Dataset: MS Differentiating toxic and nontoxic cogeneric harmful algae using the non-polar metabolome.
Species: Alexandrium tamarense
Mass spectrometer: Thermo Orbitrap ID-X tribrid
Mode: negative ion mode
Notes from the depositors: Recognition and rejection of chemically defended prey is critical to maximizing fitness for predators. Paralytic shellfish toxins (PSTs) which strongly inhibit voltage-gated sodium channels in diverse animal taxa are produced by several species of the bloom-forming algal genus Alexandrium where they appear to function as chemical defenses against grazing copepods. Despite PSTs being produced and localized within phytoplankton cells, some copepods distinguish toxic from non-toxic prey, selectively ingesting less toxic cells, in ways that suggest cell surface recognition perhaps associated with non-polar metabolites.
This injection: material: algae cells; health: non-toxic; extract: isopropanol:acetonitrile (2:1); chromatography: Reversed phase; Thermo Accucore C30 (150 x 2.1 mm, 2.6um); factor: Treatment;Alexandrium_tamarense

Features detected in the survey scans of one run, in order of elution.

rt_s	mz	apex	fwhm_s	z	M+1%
175	941.633	2.2e5	3	-	-
175	669.437	2.2e5	3	-	-
175	787.513	1.9e5	3	-	-
175	443.248	1.3e5	6	-	-
175	703.456	1.1e5	3	-	-
176	639.448	4.1e5	3	-	-
176	487.395	3.7e5	3	1	45
176	678.495	2.2e5	4	-	-
176	1162.920	1.4e5	6	-	-
176	976.537	1.4e5	7	-	-
176	1262.913	1.2e5	15	-	-
176	276.992	1.1e5	5	-	-
176	731.474	9.5e4	3	-	-
176	917.551	9.3e4	3	-	-
176	537.018	9.0e4	15	-	-
176	711.423	2.8e5	4	1	58
176	887.499	2.0e5	6	1	55
176	747.485	1.8e5	5	-	-
176	462.359	1.6e5	6	1	34
176	851.514	1.3e5	3	-	-
176	1634.049	1.3e5	2	-	-
176	722.472	1.0e5	5	-	-
176	273.017	9.4e4	15	-	-
176	735.448	8.6e4	3	-	-
177	770.543	3.1e5	4	1	38
177	898.627	2.1e5	3	1	69
177	1212.916	1.7e5	14	-	-
177	259.002	1.7e5	4	-	-
177	345.104	1.3e5	6	-	-
177	999.537	1.2e5	3	1	90
177	569.022	9.7e4	2	-	-
177	467.014	8.7e4	20	-	-
177	670.441	8.3e4	2	-	-
177	481.363	2.3e5	2	-	-
177	159.975	2.1e5	3	-	-
177	772.491	1.8e5	4	-	-
177	876.563	1.7e5	3	1	46
177	1047.552	1.5e5	3	1	66
177	405.017	1.4e5	6	-	-
177	838.530	1.4e5	3	-	-
177	1002.690	1.4e5	3	1	57
177	391.001	1.1e5	4	-	-
177	670.482	1.1e5	3	-	-
177	387.026	1.1e5	19	-	-
177	1417.724	1.0e5	3	-	-
177	894.551	9.4e4	3	-	-
177	583.038	9.4e4	3	-	-
177	760.514	9.4e4	2	-	-
177	965.633	8.8e4	2	-	-
178	623.452	3.4e5	4	1	49
178	465.432	2.6e5	3	1	36
178	527.353	2.4e5	4	-	-
178	403.346	2.4e5	3	-	-
178	877.588	2.3e5	4	-	-
178	781.752	2.3e5	3	1	39
178	764.532	2.3e5	3	-	-
178	748.498	1.6e5	4	1	47
178	778.457	1.4e5	4	-	-
178	423.007	1.1e5	4	-	-
178	793.454	1.0e5	3	-	-
178	241.011	8.8e4	3	-	-
178	194.989	8.7e4	3	-	-
178	440.998	8.4e4	14	-	-
178	883.483	2.8e5	2	-	-
178	299.099	2.4e5	10	-	-
178	664.479	1.6e5	5	-	-
178	732.467	1.3e5	3	1	53
178	373.010	1.3e5	5	-	-
178	794.488	1.3e5	6	1	69
178	1209.659	1.2e5	5	-	-
178	719.453	1.2e5	2	-	-
178	469.030	1.1e5	5	-	-
178	787.522	1.1e5	4	-	-
178	677.381	1.1e5	3	-	-
178	903.472	9.0e4	3	-	-
178	1000.556	8.4e4	3	-	-
179	926.601	3.6e5	4	1	59
179	769.465	1.7e5	5	1	62
179	667.396	1.4e5	4	-	-
179	455.014	1.0e5	33	-	-
179	1050.690	9.4e4	4	-	-
179	814.548	3.0e5	4	1	64
179	856.485	3.0e5	3	1	52
179	696.505	2.5e5	5	1	48
179	827.496	1.8e5	5	1	71
179	1609.992	1.6e5	4	1	77
179	865.492	1.5e5	4	-	-
179	668.511	1.2e5	4	2	44
180	796.559	2.9e5	4	1	40
180	955.648	2.1e5	4	1	40
180	793.490	2.1e5	4	1	55
180	883.627	1.6e5	5	1	38
180	705.429	1.4e5	5	-	-
180	1588.987	1.3e5	3	-	-
180	1701.980	1.3e5	3	1	52
180	618.458	1.3e5	4	-	-
180	846.460	9.6e4	3	-	-
180	695.510	2.1e5	5	-	-
180	170.833	1.4e5	2	-	-
180	301.217	1.3e5	3	-	-
180	535.474	1.0e5	3	-	-
180	832.615	9.1e4	3	-	-
180	1666.962	9.1e4	7	-	-
180	867.489	8.9e4	5	-	-
180	826.534	8.3e4	4	-	-
181	835.501	5.3e5	4	1	56
181	199.805	4.7e5	2	-	-
181	828.518	3.0e5	3	1	44
181	346.177	2.0e5	4	-	-
181	941.517	1.4e5	4	-	-
181	231.932	1.1e5	3	-	-
181	651.484	9.4e4	4	-	-
181	315.007	9.4e4	7	-	-
181	711.027	8.4e4	7	-	-
182	1771.113	4.2e5	3	1	91
182	940.513	3.9e5	4	1	49
182	905.471	1.7e5	5	1	45
182	702.443	1.5e5	4	1	55
182	1776.006	1.3e5	3	1	110
182	447.008	1.0e5	8	-	-
182	1005.502	1.9e5	5	1	64
182	771.484	1.1e5	4	-	-
183	1769.103	1.8e5	3	1	83
183	966.588	1.3e5	4	1	73
183	1908.231	1.1e5	2	1	88
183	1044.603	2.2e5	4	1	59
183	1869.134	1.5e5	3	1	133
184	897.570	2.7e5	6	1	53
184	204.989	1.3e5	8	-	-
184	735.469	1.0e5	4	-	-
184	268.986	8.5e4	11	-	-
184	242.987	8.5e4	11	-	-
184	883.483	2.5e5	4	1	62
184	621.391	1.2e5	4	-	-
184	958.567	1.2e5	3	-	-
184	792.499	1.1e5	4	-	-
184	1161.605	1.0e5	3	-	-
184	859.546	9.6e4	4	-	-
184	244.986	8.5e4	7	-	-
185	931.689	4.0e5	3	1	57
185	781.478	4.0e5	3	1	52
185	764.436	3.9e5	4	1	38
185	666.495	2.2e5	4	-	-
185	832.513	1.9e5	3	1	53
185	695.428	1.5e5	3	-	-
185	550.413	1.4e5	3	-	-
185	668.466	1.4e5	3	-	-
185	792.473	1.4e5	3	-	-
185	785.485	1.3e5	4	-	-
185	725.439	1.2e5	6	1	60
185	753.471	1.2e5	4	1	66
185	804.481	1.2e5	3	-	-
185	727.454	1.0e5	3	-	-
185	683.474	9.5e4	3	-	-
185	681.412	9.4e4	5	-	-
185	213.015	9.2e4	6	-	-
185	929.473	8.2e4	2	-	-
185	673.468	3.8e5	4	1	40
185	283.265	2.4e5	4	-	-
185	700.492	2.2e5	3	1	31
185	502.355	2.0e5	3	-	-
185	173.435	2.0e5	8	-	-
185	159.975	1.8e5	3	-	-
185	1003.529	1.4e5	6	-	-
185	632.489	1.4e5	3	-	-
185	814.530	1.3e5	4	-	-
185	355.019	1.3e5	9	-	-
185	384.189	1.2e5	3	-	-
185	663.401	1.2e5	3	-	-
185	663.448	1.1e5	8	-	-
185	479.090	9.2e4	8	-	-
185	381.195	9.0e4	2	-	-
185	736.514	8.9e4	3	-	-
185	881.575	8.5e4	7	-	-
186	669.404	2.2e5	5	1	52
186	1688.098	1.7e5	3	-	-
186	1578.130	1.5e5	3	1	68
186	772.454	1.2e5	3	-	-
186	927.617	1.1e5	4	1	89
186	673.409	1.1e5	4	-	-
186	226.995	1.1e5	4	-	-
186	1079.778	1.1e5	3	-	-
186	737.439	8.6e4	3	-	-
187	1543.056	4.3e5	3	1	98
187	858.501	3.3e5	4	1	59
187	969.524	2.4e5	6	1	58
187	760.455	2.2e5	3	1	36
187	896.517	1.9e5	3	1	67
187	795.506	1.6e5	3	1	37
187	1265.983	1.4e5	32	-	-
187	465.018	1.3e5	6	-	-
187	719.453	1.2e5	3	-	-
187	752.532	1.1e5	7	-	-
187	170.987	9.5e4	6	-	-
187	1706.014	9.1e4	3	-	-
187	697.545	9.0e4	6	-	-
187	1253.773	2.1e5	4	1	100
187	471.400	1.6e5	5	-	-
187	192.989	1.4e5	7	-	-
187	469.030	1.1e5	4	-	-
187	735.499	1.1e5	4	-	-
187	744.460	1.1e5	4	-	-
187	856.598	8.4e4	3	-	-
188	739.454	4.2e5	4	1	35
188	897.643	2.6e5	5	1	50
188	987.535	1.7e5	4	1	73
188	944.572	1.6e5	6	1	58
188	973.511	1.3e5	2	-	-
188	1709.177	1.3e5	2	-	-
188	437.023	1.1e5	13	-	-
188	991.502	1.1e5	2	-	-
188	1062.926	1.1e5	18	-	-
188	1593.022	9.7e4	2	-	-
188	445.012	8.8e4	7	-	-
188	473.005	8.7e4	14	-	-
188	1663.094	1.6e5	3	1	109
188	173.436	1.5e5	10	-	-
188	1045.591	1.4e5	3	-	-
188	750.514	1.1e5	4	-	-
188	501.036	9.7e4	3	-	-
188	776.486	9.5e4	3	-	-
188	300.992	8.7e4	6	-	-
189	768.527	4.1e5	4	1	47
189	1000.556	9.9e4	10	1	58
189	829.512	9.1e4	3	1	47
189	920.647	8.4e4	4	-	-
189	763.389	4.8e5	3	1	48
189	696.542	2.9e5	6	-	-
189	1055.595	2.7e5	3	1	56
189	741.472	2.4e5	4	1	40
189	741.495	1.6e5	7	1	55
189	1595.054	1.5e5	2	1	92
189	703.456	1.2e5	7	-	-
189	934.567	1.1e5	3	-	-
189	796.462	1.0e5	2	-	-
189	933.499	9.1e4	3	-	-
189	869.505	8.9e4	6	-	-
189	717.495	8.8e4	6	-	-
190	1559.981	3.8e5	3	1	79
190	615.463	3.8e5	3	1	53
190	680.511	3.8e5	3	-	-
190	769.464	2.6e5	4	1	47
190	1253.824	2.0e5	3	1	108
190	711.505	1.8e5	6	1	58
190	1131.667	1.7e5	3	1	62
190	639.382	1.1e5	3	1	48
190	647.453	8.8e4	3	-	-
190	495.370	8.4e4	2	-	-
190	831.455	4.6e5	3	1	38
190	692.422	3.2e5	3	-	-
190	409.311	2.2e5	3	-	-
190	728.459	2.1e5	3	1	51
190	293.176	1.8e5	4	-	-
190	985.519	1.8e5	3	1	68
190	595.411	1.7e5	7	1	37
190	619.436	1.7e5	3	-	-
190	603.405	1.3e5	3	-	-
191	950.529	5.3e5	3	1	78
191	839.564	4.0e5	6	1	42
191	879.503	3.9e5	4	1	56
191	1528.946	3.7e5	2	-	-
191	911.586	3.3e5	4	1	65
191	807.483	3.3e5	3	1	57
191	1527.943	2.4e5	3	-	-
191	914.579	1.3e5	3	1	57
191	231.932	1.2e5	3	-	-
191	665.463	9.2e4	6	-	-
192	789.483	2.9e5	2	1	34
192	669.452	2.6e5	4	1	66
192	887.532	2.5e5	4	1	53
192	666.495	2.3e5	3	1	51
192	1590.025	1.9e5	2	-	-
192	931.489	1.8e5	2	-	-
192	485.433	1.2e5	4	-	-
192	1592.027	1.1e5	3	-	-
192	981.580	9.3e4	3	1	58
192	1635.064	3.7e5	3	1	98
192	858.573	1.2e5	3	1	72
193	1689.109	5.0e5	3	1	111
193	984.583	5.5e5	4	1	67
193	877.216	2.3e5	4	1	81
193	609.521	9.5e4	3	-	-
194	788.486	3.0e5	3	-	-
194	856.573	1.1e5	3	1	69
194	906.567	5.5e5	4	1	64
194	1710.118	1.6e5	3	-	-
194	1915.199	1.3e5	3	1	67
194	856.562	1.2e5	5	1	68
194	1065.271	1.1e5	3	-	-
194	721.469	8.8e4	4	-	-
195	565.519	1.1e5	4	-	-
195	459.327	1.1e5	4	-	-
195	908.747	8.6e4	4	-	-
196	818.496	2.6e5	3	1	65
196	753.471	8.7e4	8	-	-
197	791.488	2.3e5	5	1	47
197	772.491	1.2e5	3	-	-
197	756.541	2.3e5	2	1	44
197	1639.094	1.4e5	4	1	108
197	756.523	1.0e5	3	-	-
197	691.456	8.8e4	5	-	-
198	173.435	1.9e5	10	-	-
198	716.532	5.5e5	5	-	-
198	651.426	1.1e5	7	1	48
198	791.552	1.0e5	3	-	-
198	706.511	8.3e4	4	-	-
199	718.511	3.0e5	6	1	48
199	756.542	1.9e5	3	1	54
199	650.500	1.2e5	4	1	63
199	1656.118	1.1e5	6	1	122
199	823.245	9.4e4	5	-	-
199	809.963	8.3e4	4	-	-
199	1422.993	3.0e5	4	1	104
199	1665.958	1.8e5	33	1	39
199	830.495	8.8e4	4	-	-
199	790.548	8.3e4	5	-	-
200	717.535	2.3e5	5	-	-
200	735.500	1.8e5	3	1	58
200	779.487	1.6e5	3	1	66
200	760.558	1.3e5	5	1	44
200	549.433	9.5e4	3	-	-
200	505.011	9.1e4	16	-	-
200	680.511	5.0e5	3	1	47
200	789.483	3.9e5	4	1	33
200	695.434	3.3e5	4	1	48
200	934.627	1.2e5	3	1	36
200	1587.064	1.1e5	3	-	-
200	501.036	1.0e5	6	-	-
200	999.535	8.9e4	4	-	-
200	236.996	8.6e4	7	-	-
200	326.988	8.3e4	12	-	-
201	646.490	4.9e5	4	1	37
201	985.519	2.3e5	5	1	72
201	860.590	1.8e5	4	-	-
201	625.422	1.7e5	4	-	-
201	789.495	1.3e5	4	-	-
201	419.032	8.4e4	9	-	-
202	519.027	1.1e5	11	-	-
202	710.558	9.2e4	3	-	-
202	941.632	9.1e4	4	1	43
202	955.564	5.0e5	5	1	57
202	1559.066	2.0e5	3	1	104
203	667.479	3.0e5	4	1	53
203	890.600	2.7e5	4	1	54
203	880.595	1.8e5	4	1	56
203	473.364	9.2e4	3	-	-
203	1445.755	8.3e4	7	1	81
203	1095.633	5.0e5	4	1	57
203	981.580	4.6e5	4	1	59
203	1001.514	2.1e5	5	1	71
203	569.421	1.1e5	3	-	-
203	901.494	1.1e5	3	1	61
203	1019.613	9.6e4	4	-	-
204	823.477	2.3e5	3	1	35
204	887.426	1.7e5	3	1	54
204	231.932	1.6e5	11	-	-
204	1597.990	1.1e5	3	1	96
204	676.479	1.1e5	4	-	-
204	515.426	1.0e5	4	-	-
204	819.539	8.3e4	3	-	-
204	463.022	8.2e4	8	-	-
204	863.564	5.3e5	4	1	51
204	458.397	2.9e5	4	1	30
204	817.511	2.0e5	2	1	65
204	323.013	1.7e5	8	-	-
204	923.475	1.4e5	4	1	52
204	291.008	1.3e5	7	-	-
204	800.485	9.6e4	4	-	-
205	651.484	4.9e5	4	1	38
205	159.975	3.5e5	4	-	-
205	773.500	3.0e5	4	1	40
205	509.395	2.7e5	5	1	32
205	993.663	2.5e5	4	1	61
205	971.554	2.0e5	4	1	57
205	1006.578	1.3e5	4	1	56
205	811.464	1.3e5	7	1	46
205	156.981	1.3e5	4	-	-
205	689.463	1.2e5	3	-	-
205	805.559	1.2e5	3	-	-
205	579.416	1.1e5	3	-	-
205	473.005	9.3e4	11	-	-
205	449.023	9.2e4	8	-	-
205	792.563	1.7e5	4	1	61
205	949.534	1.7e5	5	1	84
205	533.389	1.6e5	4	-	-
205	1010.854	1.4e5	3	1	45
205	680.430	1.2e5	3	-	-
205	1351.688	1.1e5	2	-	-
205	683.420	8.5e4	3	-	-
206	861.585	2.1e5	4	1	69
206	654.487	1.6e5	3	1	45
206	744.482	1.2e5	3	-	-
206	913.569	8.2e4	3	1	80
207	792.527	5.0e5	5	1	48
207	602.446	1.8e5	4	1	44
207	507.479	1.8e5	5	1	44
207	226.995	1.3e5	10	-	-
207	822.536	1.1e5	8	-	-
207	1554.995	2.6e5	2	1	52
207	804.563	1.3e5	5	-	-
